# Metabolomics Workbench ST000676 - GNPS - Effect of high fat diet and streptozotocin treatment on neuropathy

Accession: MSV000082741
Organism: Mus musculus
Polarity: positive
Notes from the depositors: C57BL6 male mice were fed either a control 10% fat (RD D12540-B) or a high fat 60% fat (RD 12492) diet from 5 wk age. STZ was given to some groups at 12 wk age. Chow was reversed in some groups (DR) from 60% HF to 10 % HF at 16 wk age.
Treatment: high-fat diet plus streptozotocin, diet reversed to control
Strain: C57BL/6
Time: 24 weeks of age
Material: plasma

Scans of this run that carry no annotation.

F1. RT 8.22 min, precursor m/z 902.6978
902.696/100, 815.707/90, 844.681/34, 184.072/13, 820.672/3, 843.615/2

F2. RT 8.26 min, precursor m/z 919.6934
919.689/100, 837.685/78, 778.614/17, 654.612/5

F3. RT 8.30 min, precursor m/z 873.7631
815.704/100, 786.600/48, 184.072/24, 813.554/11, 855.647/6, 645.631/4, 837.698/4, 814.590/4, 813.509/4, 268.973/3

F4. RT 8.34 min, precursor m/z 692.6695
414.270/100, 413.268/64, 301.142/30, 692.670/20, 302.143/18

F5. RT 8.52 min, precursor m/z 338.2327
59.062/100, 60.064/17, 60.083/16, 321.206/6, 227.183/5, 149.021/5, 222.901/5, 279.083/4, 279.153/4, 256.269/3

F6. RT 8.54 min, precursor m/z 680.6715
680.669/100, 663.457/71, 607.393/21, 551.332/13, 59.062/11, 495.268/10, 575.509/4, 407.315/3, 369.353/2, 604.601/2

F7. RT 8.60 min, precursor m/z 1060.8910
670.611/100, 1060.883/66, 1043.813/5, 413.266/4, 804.530/3, 371.106/3, 413.282/2, 804.561/2, 373.099/2

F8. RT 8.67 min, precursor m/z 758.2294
758.224/100, 184.072/25, 281.051/11, 503.109/9, 429.093/6, 341.019/4, 415.037/3, 355.069/3, 221.085/2, 147.063/1

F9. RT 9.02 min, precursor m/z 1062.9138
1045.840/100, 672.631/83, 310.308/15, 638.561/12, 666.597/12, 413.268/8, 282.277/8, 665.590/7, 637.548/5, 283.284/4

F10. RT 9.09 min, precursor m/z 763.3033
616.177/100, 763.309/8, 703.281/4, 184.071/3

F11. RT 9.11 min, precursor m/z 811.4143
811.409/100, 709.383/26, 184.072/14, 185.073/2, 628.539/1, 752.526/1, 751.503/1

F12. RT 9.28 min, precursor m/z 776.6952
776.692/100, 640.631/69, 675.669/22, 88.112/13, 759.734/7, 360.354/6, 119.027/5, 716.471/4, 680.615/3, 759.768/2

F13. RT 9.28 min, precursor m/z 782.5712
782.576/100, 681.625/36, 184.072/11, 680.628/6, 723.505/2, 640.635/1, 747.637/1, 599.511/1

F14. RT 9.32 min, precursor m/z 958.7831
680.623/100, 958.778/31, 301.141/28

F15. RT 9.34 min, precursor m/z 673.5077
638.618/100, 358.342/16, 370.360/4, 656.592/3, 395.293/3, 639.650/2, 664.642/2, 369.355/2, 673.508/2, 394.307/2

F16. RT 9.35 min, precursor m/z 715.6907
715.692/100, 59.061/10, 614.200/8, 698.615/4, 369.354/4, 325.153/3, 370.354/3, 680.630/2, 655.115/2, 654.141/2

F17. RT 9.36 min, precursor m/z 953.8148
640.632/100, 675.672/51, 279.159/34, 205.086/6, 658.644/6, 360.355/5, 149.022/4, 846.557/2

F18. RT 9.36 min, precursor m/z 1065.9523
391.285/100, 640.634/64, 1065.948/41, 675.668/30, 1048.870/15, 149.021/9, 279.160/8, 360.351/4, 408.309/4, 641.596/4

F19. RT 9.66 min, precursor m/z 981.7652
981.777/100, 429.090/11, 281.050/9, 355.071/8, 430.093/8, 503.109/7, 431.089/7, 505.108/7, 504.109/6, 221.085/5

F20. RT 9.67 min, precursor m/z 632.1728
632.177/100, 570.168/12, 572.154/9, 614.535/8, 614.159/8, 573.163/8, 542.131/6, 588.189/5, 527.958/5, 588.006/5

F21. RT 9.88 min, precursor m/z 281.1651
151.027/100, 150.026/81, 149.022/62, 281.164/20, 207.091/18, 206.088/8, 121.027/4, 205.087/4, 122.031/3, 123.032/2

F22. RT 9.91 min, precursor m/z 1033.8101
973.732/100, 975.737/79, 1000.829/16, 1016.888/14, 948.706/10, 938.570/10, 184.071/9, 989.706/7, 984.787/7, 59.063/6

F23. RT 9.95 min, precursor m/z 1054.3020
1054.304/100, 355.069/11, 429.088/5, 503.110/5, 281.051/4, 184.072/2, 221.084/2, 577.128/1, 1037.266/1, 341.019/1

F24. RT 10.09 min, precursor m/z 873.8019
856.746/100, 576.503/79, 575.500/66, 577.510/63, 600.503/52, 574.486/50, 578.512/48, 599.495/46, 602.518/32, 601.516/28

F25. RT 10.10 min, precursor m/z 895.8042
550.494/100, 549.491/71, 878.739/35, 622.495/31, 624.510/25, 621.490/15, 576.509/15, 623.504/12, 311.238/10, 575.505/8

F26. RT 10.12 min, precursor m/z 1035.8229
977.760/100, 975.751/100, 1035.808/66, 953.740/30, 953.780/21, 991.730/17, 950.736/14, 925.732/11, 950.781/8, 621.512/7

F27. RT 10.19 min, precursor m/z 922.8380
905.765/100, 625.521/78, 601.521/70, 623.507/56, 575.506/55, 599.506/38, 651.537/35, 576.510/30, 649.520/30, 577.512/30

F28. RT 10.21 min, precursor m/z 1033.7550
951.745/100, 975.746/3, 851.727/2, 977.775/2

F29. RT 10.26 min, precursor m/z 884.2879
884.290/100, 579.822/23, 580.829/20, 611.879/13, 866.837/11, 612.889/11, 563.505/10, 581.837/8, 575.506/7, 867.760/5

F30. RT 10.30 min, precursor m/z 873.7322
576.508/100, 600.509/96, 856.751/94, 575.505/75, 574.493/67, 599.505/62, 578.524/59, 602.524/49, 573.490/42, 577.521/37
